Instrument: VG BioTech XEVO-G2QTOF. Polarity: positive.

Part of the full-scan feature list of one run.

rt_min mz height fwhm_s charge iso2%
10.42 182.986 4.6e2 2 - -
10.43 171.148 3.1e2 1 - -
10.43 301.140 4.6e2 1 - -
10.44 131.532 3.9e2 2 - -
10.44 113.016 6.4e2 3 - -
10.44 182.984 4.7e2 1 - -
10.45 186.979 5.1e2 2 - -
10.45 156.989 3.7e2 2 - -
10.45 100.508 2.7e2 1 - -
10.45 158.003 2.9e2 1 - -
10.46 126.969 4.2e2 1 - -
10.46 279.157 3.6e2 1 - -
10.46 171.150 3.0e2 1 - -
10.47 140.995 4.4e2 1 - -
10.47 131.534 4.0e2 2 - -
10.47 108.021 2.7e2 1 - -
10.47 141.982 3.7e2 4 - -
10.47 149.987 3.7e2 1 - -
10.47 178.992 3.6e2 1 - -
10.47 154.963 3.2e2 1 - -
10.48 110.519 4.1e2 2 - -
10.48 171.147 3.2e2 1 - -
10.49 154.989 2.9e2 2 - -
10.49 113.020 3.6e2 1 - -
10.49 158.961 4.8e2 4 - -
10.50 131.536 2.9e2 2 - -
10.50 110.521 2.9e2 1 - -
10.51 224.989 3.6e2 1 - -
10.51 182.987 3.9e2 1 - -
10.51 114.016 3.0e2 1 - -
10.51 137.965 2.7e2 1 - -
10.52 158.957 3.6e2 1 - -
10.53 149.987 3.7e2 2 - -
10.53 100.508 3.3e2 2 - -
10.53 178.989 3.2e2 2 - -
10.53 109.519 2.9e2 1 - -
10.53 154.989 3.3e2 3 - -
10.53 149.022 6.3e2 1 - -
10.53 131.532 5.3e2 1 - -
10.54 182.985 4.1e2 2 - -
